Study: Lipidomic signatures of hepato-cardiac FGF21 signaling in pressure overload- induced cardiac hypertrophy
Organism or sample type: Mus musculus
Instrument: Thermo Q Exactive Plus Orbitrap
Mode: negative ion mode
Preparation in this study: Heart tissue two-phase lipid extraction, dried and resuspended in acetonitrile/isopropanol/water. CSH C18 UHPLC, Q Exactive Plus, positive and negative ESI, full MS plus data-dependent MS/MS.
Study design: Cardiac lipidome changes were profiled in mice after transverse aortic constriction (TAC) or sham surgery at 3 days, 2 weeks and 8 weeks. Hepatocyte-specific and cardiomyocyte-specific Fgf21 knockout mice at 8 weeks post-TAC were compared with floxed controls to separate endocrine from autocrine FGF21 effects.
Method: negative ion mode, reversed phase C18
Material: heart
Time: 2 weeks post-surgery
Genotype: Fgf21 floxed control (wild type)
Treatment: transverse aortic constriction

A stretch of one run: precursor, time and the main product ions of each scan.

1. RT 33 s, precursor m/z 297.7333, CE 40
61.9871 11, 101.0230 12, 197.9910 61, 210.8446 8, 213.0151 100, 217.7560 9

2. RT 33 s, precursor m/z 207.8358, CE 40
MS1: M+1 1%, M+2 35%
62.9858 79, 69.0025 73, 124.0057 100, 140.0029 97

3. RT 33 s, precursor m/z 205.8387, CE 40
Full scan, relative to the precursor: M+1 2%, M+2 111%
69.1626 65, 69.1661 100, 77.0693 53

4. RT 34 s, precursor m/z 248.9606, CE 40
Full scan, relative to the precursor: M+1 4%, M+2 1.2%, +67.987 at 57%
112.9843 100

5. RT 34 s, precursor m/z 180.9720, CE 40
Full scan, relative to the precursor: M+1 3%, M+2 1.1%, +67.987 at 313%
68.9941 7, 79.0173 7, 80.9637 4, 86.9847 5, 93.0329 4, 107.0125 4, 112.9843 100, 125.0231 9, 135.0075 18, 153.0181 6

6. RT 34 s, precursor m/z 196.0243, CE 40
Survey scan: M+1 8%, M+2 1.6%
79.0173 3, 107.0124 4, 109.0280 2, 125.0231 11, 135.0076 31, 153.0182 15, 181.0009 100, 196.0246 34

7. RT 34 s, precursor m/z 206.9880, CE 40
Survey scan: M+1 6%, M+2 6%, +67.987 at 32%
92.9941 4, 118.9917 3, 131.0124 3, 133.0167 4, 139.0001 100, 159.0071 3, 161.0124 9, 162.9820 3, 164.8950 4, 206.9888 8

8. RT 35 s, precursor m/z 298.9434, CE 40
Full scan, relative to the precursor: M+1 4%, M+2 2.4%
79.9558 35, 98.9540 12, 115.0193 3, 115.9191 4, 131.0187 5, 156.9981 24, 159.0137 5, 166.9902 3, 184.9935 24, 298.9431 100

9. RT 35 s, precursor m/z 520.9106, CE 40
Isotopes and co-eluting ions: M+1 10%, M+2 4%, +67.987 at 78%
69.9959 100, 112.9841 85, 113.1004 52, 385.2418 68

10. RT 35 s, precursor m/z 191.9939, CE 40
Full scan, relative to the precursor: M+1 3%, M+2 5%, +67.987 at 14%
79.9557 13, 87.8852 4, 90.9322 18, 91.9301 6, 99.9245 6, 124.0061 100, 125.8801 4, 148.8996 6, 164.8935 5, 178.8023 5

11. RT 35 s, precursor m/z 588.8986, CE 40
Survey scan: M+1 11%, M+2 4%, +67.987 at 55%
50.9977 53, 99.9465 57, 115.9192 100, 205.7608 62, 206.9970 70, 533.1492 78

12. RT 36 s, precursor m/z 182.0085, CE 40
108.0204 41, 138.0186 100, 165.9170 6, 182.0080 21

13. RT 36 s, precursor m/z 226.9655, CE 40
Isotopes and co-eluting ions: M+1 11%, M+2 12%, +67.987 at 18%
86.9922 5, 102.9873 33, 114.9873 3, 115.9196 3, 130.9824 100, 139.1117 5, 158.9776 75

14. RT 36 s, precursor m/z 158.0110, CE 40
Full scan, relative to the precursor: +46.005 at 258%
86.0088 4, 86.9923 6, 99.9243 4, 102.9873 72, 115.9194 100, 116.9271 3, 130.0160 54, 130.9824 85, 131.0114 2, 158.0113 7

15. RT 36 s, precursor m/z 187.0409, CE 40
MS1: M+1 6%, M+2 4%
99.9243 6, 115.0195 100, 117.0394 6, 125.0959 16, 131.0123 6, 133.0162 6, 142.8970 5, 158.8919 6, 158.9958 7, 187.0410 63

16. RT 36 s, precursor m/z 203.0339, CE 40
99.9244 12, 116.9272 74, 129.0044 10, 129.0196 58, 131.0123 33, 142.9237 11, 157.0149 100, 158.9190 10, 160.8917 14, 203.0342 88

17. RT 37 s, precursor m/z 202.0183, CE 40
99.9243 100, 100.9244 69, 101.9228 6, 115.9192 4, 116.9272 17, 131.9145 2, 141.9273 2, 159.8929 21, 160.8908 3

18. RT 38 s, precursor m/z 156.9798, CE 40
113.9249 100, 114.9327 4, 129.0033 4

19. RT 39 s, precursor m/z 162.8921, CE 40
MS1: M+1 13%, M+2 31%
92.9943 3, 104.9850 4, 106.9892 2, 118.9252 4, 118.9918 2, 132.9798 2, 134.9840 4, 142.9915 2, 145.8895 3, 162.8925 100

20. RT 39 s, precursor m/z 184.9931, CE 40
99.9243 100, 100.9245 15, 116.9944 4, 131.0189 10, 131.9139 5, 140.8988 42, 141.0912 8, 156.8939 44, 156.9981 23, 159.0139 7

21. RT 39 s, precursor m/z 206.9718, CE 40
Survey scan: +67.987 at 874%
68.9942 5, 75.0016 22, 92.9941 15, 118.9918 63, 162.8926 25, 162.9820 100, 164.8946 87, 177.8790 7, 186.9987 7, 206.9719 26

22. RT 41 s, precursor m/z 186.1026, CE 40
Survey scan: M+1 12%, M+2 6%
99.9243 54, 100.9243 12, 101.9226 4, 115.9189 4, 142.8968 13, 145.0759 6, 158.8922 14, 163.1209 3, 170.0713 14, 186.1029 100

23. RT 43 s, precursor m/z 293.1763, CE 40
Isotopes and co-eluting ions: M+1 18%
71.0123 9, 177.0912 6, 192.1149 9, 205.1228 9, 207.1386 9, 220.1468 69, 221.1544 100, 235.1342 8, 236.1055 95, 293.1760 12

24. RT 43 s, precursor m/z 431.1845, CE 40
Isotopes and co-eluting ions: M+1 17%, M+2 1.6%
78.9576 29, 149.0002 28, 177.9024 6, 205.1602 29, 276.7105 5, 311.9971 5, 355.1692 100, 385.1798 76, 431.1846 64

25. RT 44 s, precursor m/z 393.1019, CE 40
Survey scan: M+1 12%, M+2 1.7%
99.9243 100, 115.9193 14, 116.9272 29, 131.9143 3, 142.9428 2, 171.9460 21, 320.0720 4, 393.1026 50

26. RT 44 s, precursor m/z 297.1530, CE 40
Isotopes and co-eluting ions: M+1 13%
68.9941 3, 79.9557 2, 112.9845 2, 125.8904 2, 183.0114 52, 197.0270 3, 216.0094 4, 228.9892 2, 256.9849 3, 297.1529 100

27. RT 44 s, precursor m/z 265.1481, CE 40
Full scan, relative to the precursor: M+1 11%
68.9941 5, 96.9586 100, 112.9843 4, 131.9833 4, 159.9789 3, 204.9904 2, 216.9897 3, 224.9977 3, 244.9847 3, 265.1482 78

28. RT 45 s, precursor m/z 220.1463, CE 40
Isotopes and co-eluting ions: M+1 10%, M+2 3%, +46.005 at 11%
98.9473 3, 99.9243 3, 118.8986 1, 148.0519 8, 159.8930 1, 177.1273 1, 205.1230 27, 215.8454 9, 216.8454 1, 220.1467 100

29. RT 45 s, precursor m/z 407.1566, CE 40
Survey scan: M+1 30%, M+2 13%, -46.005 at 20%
190.0991 17, 220.1467 40, 240.8607 7, 250.0684 11, 276.0857 19, 304.0801 100, 307.1391 15, 321.1196 29, 356.4355 7, 361.1526 98

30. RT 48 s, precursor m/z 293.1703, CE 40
71.0123 8, 127.0752 3, 177.0908 4, 192.1150 7, 205.1231 9, 207.1384 5, 220.1467 61, 221.1545 100, 235.1337 5, 236.1056 86
